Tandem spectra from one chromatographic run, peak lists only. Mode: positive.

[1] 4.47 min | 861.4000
strong (>30%): 159.0939 859.3873 861.3953
medium (5-30%): 99.0438 112.0887 113.0749 120.0823 136.0761 141.0572 155.0727

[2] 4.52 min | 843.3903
strong (>30%): 120.0828 136.0767 155.0712 159.0925 173.0825 180.1028 843.3902
medium (5-30%): 121.0817 132.0859 182.0865

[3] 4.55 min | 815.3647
strong (>30%): 815.3660
medium (5-30%): 155.0716 156.0793 180.1040 243.1383 487.2463
weak (<5%): 173.0852 305.1924 349.1375 797.3592

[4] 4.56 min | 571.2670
strong (>30%): 155.0723 456.3521 474.3657 475.3718
medium (5-30%): 159.0685 173.0822 180.1040 229.1568 554.3249 569.2932

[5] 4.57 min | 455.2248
strong (>30%): 455.2247
medium (5-30%): 180.1046 185.1689 217.0909 229.1600 315.1643 411.1913 439.1908 440.2029 441.1978

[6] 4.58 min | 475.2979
strong (>30%): 229.1573
medium (5-30%): 120.0824 171.0769 180.1041 183.1508 196.1093 219.1530 230.1606 376.2251 458.2954

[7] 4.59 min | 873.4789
strong (>30%): 155.0715 873.4779
medium (5-30%): 99.0485 126.0926 141.0571 173.0849 177.0747 180.1118 215.1417 217.1049

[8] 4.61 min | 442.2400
strong (>30%): 150.0561 168.1037 301.1590 317.1534
medium (5-30%): 152.0718 229.1334 283.1479 299.1428 302.1627 426.2447

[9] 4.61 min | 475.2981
strong (>30%): 229.1575
medium (5-30%): 110.0696 120.0821 180.1044 219.1518 230.1601 290.1011 307.1316 347.1115 460.3090

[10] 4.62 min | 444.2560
strong (>30%): 301.1591
medium (5-30%): 150.0565 152.0718 166.0883 227.1199 229.1356 283.1483 302.1619 317.1529 444.2552

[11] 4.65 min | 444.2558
strong (>30%): 301.1593 317.1535
medium (5-30%): 150.0582 152.0728 168.1021 180.1036 283.1486 299.1420 318.1544 444.2555

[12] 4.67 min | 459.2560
strong (>30%): 136.0775 155.0815 166.0900 180.1042 185.1670 299.1436 317.1556 457.2483
medium (5-30%): 107.0515 375.2052

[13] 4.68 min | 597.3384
strong (>30%): 180.1052 345.1843 470.2743 472.2518 597.3411
medium (5-30%): 164.0715 182.0852 292.1005 471.2794 473.2537

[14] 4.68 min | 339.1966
strong (>30%): 136.0781 164.0735
medium (5-30%): 121.1022 165.0770 182.0836
weak (<5%): 119.0886 122.0638 126.0932 137.0806 183.0892

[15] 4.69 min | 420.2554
strong (>30%): 180.1041
medium (5-30%): 108.0820 168.1046 181.1080 194.1081 249.1640 277.1589 295.1696 374.2574 420.2560

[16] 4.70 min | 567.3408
strong (>30%): 111.0475 133.0886 137.0648 155.0755 177.1164 180.1057 181.1064 245.1399 564.3071 565.2789

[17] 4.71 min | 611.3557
strong (>30%): 343.1709 344.1799 345.1856 470.2747 486.2686 611.3528
medium (5-30%): 180.1040 346.1879 468.2624 609.3376

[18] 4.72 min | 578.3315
strong (>30%): 180.1035
medium (5-30%): 133.0883 155.0744 177.1150 181.1072 254.1321 265.0657 276.1038 349.1981 393.2133

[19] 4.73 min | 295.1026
strong (>30%): 221.1000 225.0936 249.0937 267.1049 295.1020
medium (5-30%): 180.1075 197.0998 207.0820 268.1099 277.0925

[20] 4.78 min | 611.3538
strong (>30%): 343.1701 344.1772 345.1859 470.2714 486.2670 611.3528
medium (5-30%): 346.1889 471.2756 487.2713 609.3376

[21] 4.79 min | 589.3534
strong (>30%): 133.0882 137.0627 155.0722 156.0752 177.1166 180.1034 208.1057 243.1229 286.1118 298.1338

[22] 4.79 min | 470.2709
strong (>30%): 345.1871 347.1766
medium (5-30%): 126.0942 166.0880 180.1048 346.1890 348.1795 355.2686 380.1931 470.2692

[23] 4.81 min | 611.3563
strong (>30%): 345.1870 470.2731 486.2691 611.3550
medium (5-30%): 166.0896 343.1708 344.1784 346.1893 471.2758 487.2718

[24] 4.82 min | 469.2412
strong (>30%): 347.1778 469.2419
medium (5-30%): 180.1049 301.1717 303.1776 345.1881 348.1810 425.2153 453.2094 454.2180

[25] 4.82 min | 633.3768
strong (>30%): 343.1707 344.1785
medium (5-30%): 133.0900 180.1058 217.1082 345.1829 467.2492 630.3422 630.8460 631.3481

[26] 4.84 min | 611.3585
strong (>30%): 345.1879 470.2747 471.2780 486.2700 611.3563
medium (5-30%): 166.0887 180.1049 344.1790 346.1904 487.2724

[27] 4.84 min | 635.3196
strong (>30%): 343.1712 633.3523
medium (5-30%): 180.1041 315.1428 344.1768 345.1805 467.2502 511.2335 635.3184
weak (<5%): 510.2341

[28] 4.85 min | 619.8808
strong (>30%): 133.0873 155.0742 180.1050 437.2504 540.0178
medium (5-30%): 201.1220 210.1100 344.1815 377.1786 558.0262

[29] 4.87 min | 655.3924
strong (>30%): 133.0877 155.0727 177.1169 180.1050 349.1913 481.2742 652.3555 652.8578 653.3477
medium (5-30%): 295.1060

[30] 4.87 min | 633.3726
strong (>30%): 133.0884 343.1693 344.1759
medium (5-30%): 155.0710 177.1163 180.1046 195.1280 199.1017 466.2389 510.2390

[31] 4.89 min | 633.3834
strong (>30%): 343.1715
medium (5-30%): 133.0870 344.1754 511.2431
weak (<5%): 111.0463 155.0742 177.1159 180.1044 467.2509 510.2307

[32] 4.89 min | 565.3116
strong (>30%): 180.1042 262.0904 271.1496 272.1554 440.2247 565.3090
medium (5-30%): 273.1592 397.2414 442.2415 563.2954

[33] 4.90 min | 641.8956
strong (>30%): 120.0829 133.0887 180.1045 261.1336 305.1840 343.1712 344.1790 345.1841 638.3403 639.3416

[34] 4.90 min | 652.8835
strong (>30%): 133.0887 180.1037 327.1399 341.1539 342.1595 482.2398 483.2399 508.2164
medium (5-30%): 328.1502 368.1394

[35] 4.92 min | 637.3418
strong (>30%): 343.1744 344.1837 345.1848 637.3415
medium (5-30%): 469.2683 470.2720 512.2521 513.2534
weak (<5%): 271.1505 346.1866

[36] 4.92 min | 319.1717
strong (>30%): 124.0780 126.0935 136.0781 164.0737 211.1272 271.1499 284.1585 285.1661 299.1797
medium (5-30%): 270.1419

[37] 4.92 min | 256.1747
strong (>30%): 168.0841 212.1123 212.1469 256.1740
medium (5-30%): 156.0811 167.0792 169.0888 170.0956 213.1112 213.1507

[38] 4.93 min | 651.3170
strong (>30%): 327.1401 341.1560 482.2389 483.2411
medium (5-30%): 180.1051 287.1444 289.1604 328.1479 342.1632 508.2195

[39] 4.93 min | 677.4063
strong (>30%): 133.0888 155.0749 180.1043 199.0975 207.1174 305.1674 481.2754 674.3718 674.8766 675.3812

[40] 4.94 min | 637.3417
strong (>30%): 343.1738 344.1825 637.3394
medium (5-30%): 345.1846 469.2681 470.2711 512.2509
weak (<5%): 346.1870 468.2611 513.2534

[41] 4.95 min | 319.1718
strong (>30%): 136.0769 164.0730 211.1264 269.1366 270.1423 271.1501 283.1461 284.1573 285.1661 299.1805

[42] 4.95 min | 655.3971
strong (>30%): 133.0894 177.1166 180.1048
medium (5-30%): 137.0609 155.0731 331.1831 344.1787 431.2005 637.3328 653.3051

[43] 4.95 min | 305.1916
strong (>30%): 180.1051
medium (5-30%): 108.0842 124.0792 138.0932 166.0916 167.1002 181.1059 187.1543 242.1181 257.1255

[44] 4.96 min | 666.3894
strong (>30%): 133.0878 155.0724 177.1138 180.1051 225.1273 261.1379 349.1939 393.2157 437.2426 525.2993

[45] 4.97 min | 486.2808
strong (>30%): 361.1948
medium (5-30%): 196.1120 343.1831 345.1524 362.1975 486.2810
weak (<5%): 168.0688 178.1004 182.0936 349.1475

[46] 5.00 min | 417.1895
strong (>30%): 107.0514 130.0681 188.0736 294.1173
medium (5-30%): 108.0538 144.0841 146.0630 189.0783 234.0961 253.1380

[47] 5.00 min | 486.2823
strong (>30%): 359.2040 360.2068 361.1951
medium (5-30%): 180.1048 196.1114 343.1833 345.1516 362.1965 484.2891 486.2830

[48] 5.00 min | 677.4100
strong (>30%): 111.0462 133.0878 155.0721 177.1142 180.1046 375.2080
medium (5-30%): 221.1404 327.2003 376.1902 674.3742

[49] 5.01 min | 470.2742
strong (>30%): 345.1875 470.2757
medium (5-30%): 126.0926 156.0798 166.0893 180.1048 285.1659 344.1799 346.1907
weak (<5%): 343.1709

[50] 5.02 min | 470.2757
strong (>30%): 344.1798 345.1880 470.2752
medium (5-30%): 126.0929 166.0902 180.1052 285.1649 343.1732 346.1902 468.2573

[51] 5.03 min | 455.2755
strong (>30%): 330.1882
medium (5-30%): 163.0897 165.1061 180.1041 271.1494 272.1540 288.1761 312.1773 331.1901 455.2758

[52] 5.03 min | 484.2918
strong (>30%): 178.1001 196.1118 359.2038 361.1940
medium (5-30%): 180.1059 184.1143 345.1505 358.1991 360.2058 484.2967

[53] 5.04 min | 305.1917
strong (>30%): 180.1067
medium (5-30%): 108.0812 111.0807 120.0831 124.0776 126.0947 138.0942 162.0931 181.1093 245.1751

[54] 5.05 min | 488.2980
strong (>30%): 196.1122
medium (5-30%): 110.0739 178.1008 184.1116 197.1147 488.2981
weak (<5%): 160.0905 179.1048 180.1053 345.1523

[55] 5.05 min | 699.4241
strong (>30%): 133.0896 155.0731 177.1156 180.1048 697.3416
medium (5-30%): 99.0450 109.0362 173.0827 221.1450 287.1578

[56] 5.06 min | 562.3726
strong (>30%): 120.0827 157.1371 166.0886 180.1045 185.1686 213.1631 237.1303 323.1624 407.1667
medium (5-30%): 408.1756

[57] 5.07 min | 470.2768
strong (>30%): 345.1898 470.2770
medium (5-30%): 166.0894 344.1807 346.1922
weak (<5%): 126.0941 180.1054 285.1667 303.1768 347.1931

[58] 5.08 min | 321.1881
strong (>30%): 108.0836 136.0785 150.0944 168.1051 178.0896
medium (5-30%): 126.0941 151.0979 196.1003 233.1712 275.1813

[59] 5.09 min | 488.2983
strong (>30%): 196.1121
medium (5-30%): 168.1046 178.1007 179.1070 180.1047 184.1105 197.1138 345.1508 361.1953 488.2962

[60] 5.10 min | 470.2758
strong (>30%): 345.1883 470.2750
medium (5-30%): 126.0936 166.0893 180.1048 285.1643 344.1801 346.1906
weak (<5%): 272.1571 347.1939

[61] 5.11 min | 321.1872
strong (>30%): 108.0827 136.0779 150.0938 168.1051 178.0895
medium (5-30%): 126.0934 134.1002 151.0980 196.0996 233.1672

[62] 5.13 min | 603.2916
strong (>30%): 141.0556 155.0713 166.0850 180.1055 298.1143
medium (5-30%): 120.0805 188.0654 295.1413 299.1013 600.3346

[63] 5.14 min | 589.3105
strong (>30%): 180.1032 271.1464 297.1628 419.2254 420.2317 421.2400 422.2469 488.3449 489.3463 589.3090

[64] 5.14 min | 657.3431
strong (>30%): 180.1052 345.1857 470.2746 532.2529 657.3371
medium (5-30%): 155.0740 168.1084 245.1217 344.1798 346.1857

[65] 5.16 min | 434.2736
strong (>30%): 168.1034 180.1033 194.1071 246.0867 263.1792 291.1736 308.1163 309.1851 310.1842 322.2054

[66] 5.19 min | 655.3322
strong (>30%): 180.1046 344.1799 345.1866 527.2955 530.2414 652.3766 653.3831 655.3316
medium (5-30%): 343.1705 470.2706

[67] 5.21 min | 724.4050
strong (>30%): 474.2315 599.3190 724.4070
medium (5-30%): 180.1062 472.2145 473.2237 475.2345 600.3204 601.3248 722.3851

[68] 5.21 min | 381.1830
strong (>30%): 137.0668 155.0734 232.1344
medium (5-30%): 119.0915 166.0889 173.0943 269.1339 285.0837 338.1445 364.1490

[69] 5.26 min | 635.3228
strong (>30%): 343.1368 510.2355 511.2385 635.3228
medium (5-30%): 344.1403 512.2410
weak (<5%): 344.1782 359.1311 450.2094 492.2216

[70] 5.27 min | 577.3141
strong (>30%): 164.0737 287.1443 311.1451 312.1507 313.1604 452.2284
medium (5-30%): 140.0735 148.0787 314.1647 453.2296

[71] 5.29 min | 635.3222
strong (>30%): 343.1363 510.2350 511.2379 635.3229
medium (5-30%): 344.1377 512.2430
weak (<5%): 344.1784 359.1284 450.2110 492.2195

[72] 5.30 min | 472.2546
strong (>30%): 180.1051
medium (5-30%): 168.0677 168.1048 181.1084 303.1769 347.1677
weak (<5%): 124.0784 469.1770 470.1689 470.2717

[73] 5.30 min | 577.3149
strong (>30%): 164.0728 287.1458 301.1102 311.1445 312.1504 313.1601 452.2284
medium (5-30%): 148.0806 180.1057 453.2318

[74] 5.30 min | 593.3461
strong (>30%): 343.1733 344.1813 593.3486
medium (5-30%): 345.1840 468.2603 469.2663 470.2718
weak (<5%): 285.1643 346.1870 591.3305

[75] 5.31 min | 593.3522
strong (>30%): 343.1756 344.1845 345.1861 593.3524
medium (5-30%): 468.2624 469.2688 470.2730
weak (<5%): 271.1511 285.1669 346.1880

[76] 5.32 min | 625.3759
strong (>30%): 344.1815 468.2615 469.2647 593.3484
medium (5-30%): 301.1626 343.1730 345.1831 466.2468 470.2685 594.3522

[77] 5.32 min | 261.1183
strong (>30%): 104.0633 105.0736 121.0678 122.0670 131.0513 132.0613 145.0668 149.0626 200.0875 243.1043

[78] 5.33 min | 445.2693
strong (>30%): 142.0851 168.1056 430.3386
medium (5-30%): 126.0959 160.1000 257.1306 300.1735 303.2021 322.1335 368.2847

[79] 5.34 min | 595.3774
strong (>30%): 343.1766 344.1856 345.1940 346.1953 470.2857 471.2855 595.3736
medium (5-30%): 166.0911 469.2708 593.3538

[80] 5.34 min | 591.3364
strong (>30%): 343.1772 344.1863 345.1931 470.2838
medium (5-30%): 166.0912 468.2646 469.2721
weak (<5%): 126.0952 180.1070 285.1685

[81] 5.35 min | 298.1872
strong (>30%): 126.0959 166.0911 211.1290 213.1435 225.1443 285.1679
medium (5-30%): 180.1070 212.1360 271.1505 286.1704

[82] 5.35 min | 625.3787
strong (>30%): 180.1070 344.1831 468.2636 469.2682 593.3542 594.3565
medium (5-30%): 301.1613 343.1760 595.3622 622.0471

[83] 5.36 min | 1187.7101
strong (>30%): 595.3696
medium (5-30%): 593.3527 596.3710
weak (<5%): 470.2802 594.3543 597.3740

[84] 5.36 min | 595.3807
strong (>30%): 345.1947 346.1960 470.2858 471.2858 595.3736
medium (5-30%): 126.0951 166.0913 180.1068 344.1834 472.2859

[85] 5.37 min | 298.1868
strong (>30%): 126.0961 152.0747 166.0903 180.1062 211.1293 212.1367 213.1441 225.1456 272.1600 285.1677

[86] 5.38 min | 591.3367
strong (>30%): 345.1937 470.2836
medium (5-30%): 166.0912 344.1835
weak (<5%): 126.0952 180.1071 303.1794 343.1760 471.2832

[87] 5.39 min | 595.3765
strong (>30%): 345.1928 346.1943 470.2830 471.2831 595.3701
medium (5-30%): 126.0944 166.0904 180.1062 344.1815 472.2839

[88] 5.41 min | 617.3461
strong (>30%): 148.0773 180.1093 190.0890 202.0871 315.1758 327.1769 492.2588 615.3481 617.3424
medium (5-30%): 367.1801

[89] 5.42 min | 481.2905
strong (>30%): 145.1034 159.1200 161.1352 171.1199 187.1517 243.1419 309.1910 315.2375 369.2143 375.2611

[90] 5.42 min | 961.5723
strong (>30%): 315.2372 369.2133 375.2608 376.2638 387.2230 403.2562 405.2357 445.2654 481.2894 482.2932

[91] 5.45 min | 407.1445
strong (>30%): 286.0317 288.0307
medium (5-30%): 122.0994 180.1056 258.0381 260.0289 283.1101 287.0347 318.0554 320.0554

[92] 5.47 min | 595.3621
strong (>30%): 345.1886 470.2755 471.2780 595.3624
medium (5-30%): 166.0886 299.1817 300.1889 344.1794 346.1907 593.3471

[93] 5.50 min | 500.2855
strong (>30%): 180.1044 206.1194 345.1488 375.2007
medium (5-30%): 152.0737 156.0767 166.0896 178.0878 317.1199 361.1463

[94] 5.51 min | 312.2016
strong (>30%): 212.1466 312.2015
medium (5-30%): 168.0849 213.1507
weak (<5%): 101.0609 156.0858 169.0860 182.0982 310.1042

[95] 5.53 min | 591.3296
strong (>30%): 344.1791 345.1873 466.2427 470.2747
medium (5-30%): 180.1050 299.1463 343.1725 467.2457 468.2565 591.3279

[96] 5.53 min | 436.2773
strong (>30%): 124.0411 127.0515
medium (5-30%): 123.0594 125.0407 171.1043 180.1058 311.1501 315.1380 343.1692 434.2560

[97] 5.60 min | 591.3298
strong (>30%): 299.1810
medium (5-30%): 300.1853 344.1773 345.1874 423.2574 470.2731 591.3294
weak (<5%): 301.1878 422.2521 467.2483

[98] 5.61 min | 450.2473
strong (>30%): 325.1605 327.1391
medium (5-30%): 110.0733 156.0776 326.1626 328.1457 406.3134 430.3387 431.3406 450.2486

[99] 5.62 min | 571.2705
strong (>30%): 155.0716 156.0774 173.0816 180.1031
medium (5-30%): 99.0480 159.0722 205.1042 217.1770 446.2403 498.1948

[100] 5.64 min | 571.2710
strong (>30%): 155.0729 173.0851 180.1040
medium (5-30%): 159.0631 168.1018 203.1434 255.2149 445.2256 446.2165 568.3870

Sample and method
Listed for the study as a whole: Homo sapiens, Rattus norvegicus
Mass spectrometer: maXis
Preparation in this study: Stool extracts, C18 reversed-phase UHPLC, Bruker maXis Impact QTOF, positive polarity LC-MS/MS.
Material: stool
Method: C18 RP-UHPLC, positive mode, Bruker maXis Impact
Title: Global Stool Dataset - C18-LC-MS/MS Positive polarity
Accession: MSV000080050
